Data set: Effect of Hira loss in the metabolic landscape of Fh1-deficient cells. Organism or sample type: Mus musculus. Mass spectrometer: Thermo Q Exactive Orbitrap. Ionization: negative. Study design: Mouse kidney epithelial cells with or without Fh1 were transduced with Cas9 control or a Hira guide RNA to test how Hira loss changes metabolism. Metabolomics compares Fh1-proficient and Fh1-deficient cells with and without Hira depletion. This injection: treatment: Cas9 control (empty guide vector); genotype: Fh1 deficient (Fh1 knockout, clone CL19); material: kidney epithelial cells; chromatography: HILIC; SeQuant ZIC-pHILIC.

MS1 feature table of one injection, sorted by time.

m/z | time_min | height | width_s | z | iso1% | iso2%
238.128 | 11.30 | 1.3e5 | 46 | - | - | -
224.093 | 11.30 | 9.9e4 | 59 | - | - | -
252.925 | 11.30 | 8.9e4 | 7 | - | - | -
344.972 | 11.30 | 8.3e4 | 9 | - | - | -
120.013 | 11.32 | 2.6e5 | 10 | - | - | -
141.092 | 11.32 | 1.2e5 | 332 | - | - | -
166.023 | 11.32 | 1.2e5 | 59 | - | - | -
188.057 | 11.32 | 1.1e5 | 22 | - | - | -
99.009 | 11.34 | 9.2e5 | 9 | - | - | -
271.105 | 11.34 | 6.0e5 | 12 | 1 | 10 | -
94.038 | 11.34 | 9.4e4 | 9 | - | - | -
132.868 | 11.34 | 7.2e4 | 15 | - | - | -
235.954 | 11.38 | 1.6e5 | 7 | - | - | -
139.052 | 11.38 | 9.7e4 | 63 | - | - | -
186.077 | 11.38 | 8.1e4 | 27 | - | - | -
183.083 | 11.38 | 7.2e4 | 14 | - | - | -
129.092 | 11.39 | 8.8e5 | 27 | - | - | -
323.029 | 11.39 | 5.1e5 | 14 | - | - | -
172.025 | 11.39 | 4.4e5 | 21 | - | - | -
133.014 | 11.39 | 3.9e5 | 14 | - | - | -
558.066 | 11.39 | 1.5e5 | 17 | - | - | -
133.087 | 11.39 | 1.0e5 | 87 | - | - | -
117.053 | 11.39 | 1.0e5 | 8 | - | - | -
163.025 | 11.39 | 9.0e4 | 12 | - | - | -
204.052 | 11.39 | 7.2e4 | 9 | - | - | -
103.999 | 11.41 | 8.9e5 | 67 | - | - | -
251.004 | 11.41 | 2.7e5 | 7 | - | - | -
208.935 | 11.41 | 7.2e4 | 5 | - | - | -
103.004 | 11.43 | 5.4e5 | 10 | - | - | -
274.105 | 11.43 | 3.4e5 | 7 | - | - | -
185.057 | 11.43 | 7.3e4 | 8 | - | - | -
342.957 | 11.45 | 4.9e5 | 6 | - | - | -
402.924 | 11.45 | 2.4e5 | 7 | - | - | -
328.982 | 11.45 | 2.3e5 | 7 | - | - | -
409.015 | 11.45 | 1.7e5 | 6 | - | - | -
446.092 | 11.45 | 1.5e5 | 8 | - | - | -
103.040 | 11.45 | 1.2e5 | 14 | - | - | -
171.041 | 11.45 | 1.2e5 | 9 | - | - | -
178.816 | 11.45 | 1.2e5 | 36 | - | - | -
218.013 | 11.45 | 1.2e5 | 7 | - | - | -
252.925 | 11.45 | 9.6e4 | 5 | - | - | -
174.947 | 11.47 | 6.3e5 | 9 | - | - | -
228.958 | 11.47 | 5.7e5 | 7 | - | - | -
420.934 | 11.47 | 2.6e5 | 6 | - | - | -
341.005 | 11.47 | 2.5e5 | 6 | - | - | -
360.017 | 11.47 | 2.2e5 | 7 | - | - | -
317.028 | 11.47 | 2.0e5 | 6 | - | - | -
313.045 | 11.47 | 1.8e5 | 9 | - | - | -
247.967 | 11.47 | 1.1e5 | 5 | - | - | -
294.051 | 11.47 | 1.0e5 | 9 | - | - | -
354.061 | 11.47 | 9.3e4 | 7 | - | - | -
371.039 | 11.47 | 8.5e4 | 6 | - | - | -
493.028 | 11.47 | 8.4e4 | 5 | - | - | -
248.966 | 11.47 | 8.2e4 | 6 | - | - | -
384.913 | 11.47 | 7.6e4 | 6 | - | - | -
398.956 | 11.49 | 5.0e5 | 6 | - | - | -
268.917 | 11.49 | 2.7e5 | 10 | - | - | -
789.142 | 11.49 | 9.6e4 | 10 | - | - | -
416.967 | 11.49 | 7.3e4 | 6 | - | - | -
309.006 | 11.51 | 4.4e5 | 8 | - | - | -
198.992 | 11.51 | 1.7e5 | 100 | - | - | -
194.997 | 11.51 | 1.5e5 | 10 | - | - | -
380.946 | 11.51 | 8.9e4 | 5 | - | - | -
380.028 | 11.51 | 8.0e4 | 7 | - | - | -
266.968 | 11.51 | 7.7e4 | 7 | - | - | -
151.521 | 11.53 | 2.8e5 | 8 | - | - | -
684.053 | 11.53 | 2.5e5 | 7 | 1 | 19 | -
393.096 | 11.53 | 1.2e5 | 9 | - | - | -
632.073 | 11.53 | 9.0e4 | 7 | - | - | -
817.113 | 11.53 | 8.8e4 | 6 | - | - | -
315.013 | 11.55 | 6.5e5 | 9 | 1 | 11 | -
192.018 | 11.55 | 6.2e5 | 8 | - | - | -
628.058 | 11.55 | 3.1e5 | 10 | - | - | -
120.981 | 11.55 | 1.4e5 | 7 | - | - | -
288.007 | 11.55 | 1.4e5 | 9 | - | - | -
517.114 | 11.55 | 1.3e5 | 7 | - | - | -
421.066 | 11.55 | 1.2e5 | 7 | - | - | -
421.118 | 11.55 | 1.0e5 | 8 | - | - | -
710.050 | 11.55 | 9.3e4 | 9 | - | - | -
232.011 | 11.57 | 1.8e5 | 10 | - | - | -
219.165 | 11.57 | 8.7e4 | 29 | - | - | -
141.067 | 11.57 | 7.3e4 | 20 | - | - | -
344.977 | 11.59 | 1.7e5 | 8 | - | - | -
96.960 | 11.59 | 1.2e5 | 13 | - | - | -
461.161 | 11.61 | 1.1e5 | 35 | - | - | -
322.045 | 11.61 | 7.3e4 | 9 | - | - | -
318.981 | 11.63 | 7.9e4 | 5 | - | - | -
260.089 | 11.65 | 6.9e5 | 9 | - | - | -
233.078 | 11.65 | 6.4e5 | 7 | - | - | -
217.072 | 11.65 | 1.3e5 | 15 | - | - | -
222.792 | 11.65 | 1.0e5 | 38 | - | - | -
160.025 | 11.65 | 1.0e5 | 8 | - | - | -
396.958 | 11.65 | 7.6e4 | 5 | - | - | -
224.791 | 11.67 | 9.1e4 | 27 | - | - | -
121.030 | 11.68 | 9.6e5 | 9 | - | - | -
333.039 | 11.68 | 3.2e5 | 12 | - | - | -
333.044 | 11.68 | 2.9e5 | 9 | - | - | -
125.900 | 11.68 | 1.7e5 | 14 | - | - | -
222.765 | 11.68 | 9.0e4 | 28 | - | - | -
411.038 | 11.70 | 1.1e5 | 9 | - | - | -
201.966 | 11.70 | 9.7e4 | 9 | - | - | -
311.114 | 11.70 | 7.8e4 | 19 | - | - | -
563.080 | 11.70 | 7.5e4 | 5 | - | - | -
137.987 | 11.70 | 7.1e4 | 37 | - | - | -
83.266 | 11.72 | 4.4e5 | 9 | - | - | -
306.990 | 11.72 | 2.9e5 | 16 | - | - | -
355.042 | 11.72 | 2.5e5 | 9 | - | - | -
296.114 | 11.72 | 1.3e5 | 19 | - | - | -
270.969 | 11.72 | 9.6e4 | 12 | - | - | -
667.127 | 11.72 | 9.6e4 | 6 | - | - | -
347.040 | 11.72 | 8.8e4 | 10 | - | - | -
93.035 | 11.74 | 1.0e6 | 20 | - | - | -
80.917 | 11.74 | 3.8e5 | 5 | - | - | -
78.956 | 11.74 | 1.2e5 | 14 | - | - | -
432.985 | 11.74 | 7.0e4 | 6 | - | - | -
143.916 | 11.74 | 7.0e4 | 15 | - | - | -
192.023 | 11.76 | 1.3e5 | 21 | - | - | -
90.971 | 11.76 | 1.1e5 | 52 | - | - | -
245.068 | 11.76 | 1.0e5 | 16 | - | - | -
210.077 | 11.76 | 7.9e4 | 14 | - | - | -
272.884 | 11.78 | 3.0e5 | 15 | - | - | -
192.912 | 11.78 | 9.3e4 | 15 | - | - | -
140.920 | 11.78 | 8.8e4 | 21 | - | - | -
448.006 | 11.78 | 8.2e4 | 6 | - | - | -
244.119 | 11.78 | 8.0e4 | 9 | - | - | -
167.002 | 11.78 | 7.6e4 | 21 | - | - | -
257.067 | 11.78 | 7.3e4 | 17 | - | - | -
116.929 | 11.80 | 5.9e5 | 13 | - | - | -
235.954 | 11.80 | 3.6e5 | 7 | - | - | -
195.906 | 11.80 | 2.8e5 | 15 | - | - | -
231.028 | 11.80 | 2.2e5 | 12 | - | - | -
208.935 | 11.80 | 2.1e5 | 6 | - | - | -
173.958 | 11.80 | 2.0e5 | 12 | - | - | -
329.125 | 11.80 | 1.7e5 | 16 | - | - | -
154.037 | 11.80 | 1.4e5 | 14 | - | - | -
206.047 | 11.80 | 1.3e5 | 15 | - | - | -
174.955 | 11.80 | 1.2e5 | 9 | - | - | -
411.091 | 11.80 | 9.9e4 | 10 | - | - | -
245.104 | 11.80 | 9.7e4 | 13 | - | - | -
310.130 | 11.80 | 9.6e4 | 15 | - | - | -
216.088 | 11.80 | 9.3e4 | 14 | - | - | -
175.061 | 11.80 | 8.7e4 | 13 | - | - | -
412.075 | 11.80 | 8.5e4 | 7 | - | - | -
231.088 | 11.80 | 7.9e4 | 15 | - | - | -
135.030 | 11.80 | 7.7e4 | 13 | - | - | -
252.885 | 11.82 | 7.0e5 | 15 | - | - | -
254.883 | 11.82 | 6.1e5 | 14 | - | - | -
78.919 | 11.82 | 4.1e5 | 17 | - | - | -
80.917 | 11.82 | 3.9e5 | 6 | - | - | -
154.948 | 11.82 | 3.8e5 | 13 | - | - | -
232.925 | 11.82 | 3.2e5 | 7 | - | - | -
312.973 | 11.82 | 2.5e5 | 16 | - | - | -
343.068 | 11.82 | 2.2e5 | 37 | - | - | -
132.030 | 11.82 | 1.3e5 | 17 | - | - | -
117.929 | 11.82 | 7.2e4 | 14 | - | - | -
121.030 | 11.84 | 9.6e5 | 166 | - | - | -
234.914 | 11.84 | 6.7e5 | 5 | - | - | -
312.892 | 11.84 | 4.8e5 | 3 | - | - | -
172.025 | 11.84 | 4.8e5 | 13 | - | - | -
88.988 | 11.84 | 2.1e5 | 6 | - | - | -
384.967 | 11.84 | 1.8e5 | 13 | - | - | -
182.997 | 11.84 | 1.7e5 | 20 | - | - | -
155.002 | 11.84 | 1.1e5 | 19 | - | - | -
390.951 | 11.84 | 1.1e5 | 15 | - | - | -
260.026 | 11.84 | 1.1e5 | 8 | - | - | -
95.976 | 11.84 | 8.0e4 | 10 | - | - | -
314.881 | 11.86 | 9.8e5 | 3 | - | - | -
236.903 | 11.86 | 4.5e5 | 28 | - | - | -
274.873 | 11.86 | 3.3e5 | 3 | - | - | -
404.054 | 11.86 | 3.0e5 | 27 | - | - | -
172.993 | 11.86 | 1.6e5 | 50 | - | - | -
309.006 | 11.86 | 1.2e5 | 7 | - | - | -
419.012 | 11.86 | 7.9e4 | 30 | - | - | -
79.956 | 11.86 | 7.5e4 | 21 | - | - | -
326.989 | 11.88 | 5.0e5 | 7 | - | - | -
80.965 | 11.88 | 3.4e5 | 28 | - | - | -
236.984 | 11.90 | 3.7e5 | 9 | - | - | -
524.000 | 11.90 | 1.9e5 | 12 | - | - | -
409.146 | 11.90 | 9.0e4 | 5 | - | - | -
129.092 | 11.92 | 9.2e5 | 55 | - | - | -
125.900 | 11.92 | 1.7e5 | 12 | - | - | -
234.969 | 11.92 | 1.2e5 | 72 | - | - | -
136.992 | 11.94 | 7.8e5 | 79 | - | - | -
87.009 | 11.94 | 4.7e5 | 15 | - | - | -
96.966 | 11.94 | 3.0e5 | 13 | - | - | -
363.126 | 11.94 | 2.0e5 | 55 | - | - | -
322.045 | 11.94 | 1.5e5 | 13 | - | - | -
432.857 | 11.94 | 1.2e5 | 29 | - | - | -
137.941 | 11.94 | 9.8e4 | 9 | - | - | -
96.944 | 11.94 | 9.6e4 | 8 | - | - | -
93.019 | 11.94 | 9.0e4 | 48 | - | - | -
336.063 | 11.94 | 7.9e4 | 10 | - | - | -
114.998 | 11.96 | 4.7e5 | 12 | - | - | -
158.926 | 11.96 | 3.5e5 | 25 | - | - | -
280.036 | 11.96 | 2.2e5 | 19 | - | - | -
96.977 | 11.96 | 1.2e5 | 7 | - | - | -
428.027 | 11.96 | 7.3e4 | 19 | - | - | -
175.947 | 11.98 | 1.5e5 | 38 | - | - | -
314.906 | 11.99 | 4.8e5 | 28 | - | - | -
114.971 | 11.99 | 2.5e5 | 8 | - | - | -
